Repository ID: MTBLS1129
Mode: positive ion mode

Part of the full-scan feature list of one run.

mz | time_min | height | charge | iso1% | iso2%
231.907 | 0.05 | 4.9e3 | - | - | -
220.023 | 0.08 | 5.7e3 | - | - | -
255.013 | 0.08 | 3.2e3 | - | - | -
302.927 | 0.08 | 2.5e3 | - | - | -
271.916 | 0.09 | 3.6e3 | - | - | -
274.965 | 0.10 | 3.5e3 | - | - | -
219.899 | 0.10 | 2.3e3 | - | - | -
274.968 | 0.10 | 3.3e3 | - | - | -
273.958 | 0.11 | 1.3e4 | - | - | -
241.983 | 0.12 | 3.3e3 | - | - | -
282.910 | 0.12 | 2.3e3 | - | - | -
220.166 | 0.14 | 4.2e3 | - | - | -
172.957 | 0.14 | 2.9e3 | - | - | -
126.990 | 0.15 | 4.1e3 | - | - | -
216.089 | 0.15 | 3.4e3 | - | - | -
232.930 | 0.16 | 6.4e3 | - | - | -
302.928 | 0.16 | 2.5e3 | - | - | -
219.156 | 0.17 | 2.3e3 | - | - | -
229.142 | 0.18 | 2.4e3 | - | - | -
216.086 | 0.19 | 3.3e3 | - | - | -
261.898 | 0.19 | 2.8e3 | - | - | -
282.910 | 0.19 | 2.3e3 | - | - | -
220.169 | 0.21 | 4.1e3 | - | - | -
236.999 | 0.21 | 3.6e3 | - | - | -
173.927 | 0.23 | 2.5e3 | - | - | -
231.907 | 0.24 | 4.8e3 | - | - | -
249.918 | 0.24 | 2.8e3 | - | - | -
184.003 | 0.25 | 5.6e3 | - | - | -
137.970 | 0.25 | 3.0e3 | - | - | -
231.910 | 0.26 | 4.6e3 | - | - | -
139.987 | 0.26 | 1.7e4 | - | - | -
307.145 | 0.26 | 1.0e4 | 1 | 14 | 14
322.140 | 0.26 | 7.9e3 | - | - | -
303.112 | 0.26 | 7.9e3 | 1 | 17 | -
261.140 | 0.26 | 6.8e3 | - | - | -
299.113 | 0.26 | 5.9e3 | - | - | -
271.916 | 0.26 | 4.4e3 | - | - | -
230.889 | 0.26 | 4.0e3 | - | - | -
306.150 | 0.26 | 3.5e3 | - | - | -
301.115 | 0.27 | 8.7e3 | - | - | -
293.120 | 0.27 | 5.3e3 | 1 | 15 | -
98.961 | 0.27 | 4.6e3 | - | - | -
324.137 | 0.27 | 3.1e3 | - | - | -
173.001 | 0.27 | 2.5e3 | - | - | -
229.139 | 0.27 | 2.3e3 | - | - | -
273.955 | 0.27 | 1.4e4 | - | - | -
126.990 | 0.27 | 3.8e3 | - | - | -
232.930 | 0.28 | 6.4e3 | - | - | -
263.131 | 0.28 | 2.6e3 | - | - | -
185.023 | 0.29 | 6.2e3 | - | - | -
208.087 | 0.30 | 4.3e3 | - | - | -
274.968 | 0.30 | 7.8e3 | - | - | -
145.007 | 0.30 | 6.0e3 | - | - | -
186.036 | 0.30 | 4.7e3 | - | - | -
256.958 | 0.30 | 4.2e3 | - | - | -
300.075 | 0.30 | 3.9e3 | - | - | -
309.943 | 0.30 | 2.5e3 | - | - | -
82.014 | 0.31 | 1.8e4 | - | - | -
198.940 | 0.31 | 1.6e4 | - | - | -
169.045 | 0.31 | 1.5e4 | - | - | -
243.999 | 0.31 | 1.5e4 | - | - | -
243.002 | 0.31 | 1.5e4 | - | - | -
255.942 | 0.31 | 1.5e4 | - | - | -
146.028 | 0.31 | 1.1e4 | - | - | -
168.025 | 0.31 | 7.0e3 | - | - | -
168.566 | 0.31 | 6.4e3 | - | - | -
216.950 | 0.31 | 6.4e3 | - | - | -
323.093 | 0.31 | 6.0e3 | 1 | 34 | -
341.103 | 0.31 | 5.1e3 | - | - | -
159.560 | 0.31 | 5.0e3 | - | - | -
73.531 | 0.31 | 4.5e3 | - | - | -
149.953 | 0.31 | 4.3e3 | - | - | -
83.014 | 0.31 | 2.8e3 | - | - | -
82.537 | 0.31 | 2.6e3 | - | - | -
171.044 | 0.31 | 2.3e3 | - | - | -
325.162 | 0.31 | 5.4e3 | - | - | -
84.080 | 0.32 | 1.4e4 | - | - | -
231.067 | 0.32 | 9.0e3 | - | - | -
185.114 | 0.32 | 5.8e3 | - | - | -
487.215 | 0.32 | 4.9e3 | - | - | -
315.020 | 0.32 | 3.7e3 | - | - | -
389.024 | 0.32 | 1.7e4 | - | - | -
424.898 | 0.32 | 1.2e4 | - | - | -
169.095 | 0.32 | 1.2e4 | - | - | -
540.976 | 0.32 | 9.3e3 | - | - | -
177.062 | 0.32 | 6.6e3 | - | - | -
220.935 | 0.32 | 6.4e3 | - | - | -
356.909 | 0.32 | 5.2e3 | - | - | -
628.863 | 0.32 | 4.6e3 | - | - | -
440.873 | 0.33 | 1.6e4 | - | - | -
494.982 | 0.33 | 1.5e4 | - | - | -
718.846 | 0.33 | 1.4e4 | - | - | -
336.845 | 0.33 | 1.3e4 | - | - | -
200.042 | 0.33 | 1.3e4 | - | - | -
456.847 | 0.33 | 1.2e4 | - | - | -
524.837 | 0.33 | 8.6e3 | - | - | -
644.840 | 0.33 | 6.8e3 | - | - | -
188.176 | 0.33 | 6.6e3 | - | - | -
189.160 | 0.33 | 6.0e3 | - | - | -
576.856 | 0.33 | 5.6e3 | - | - | -
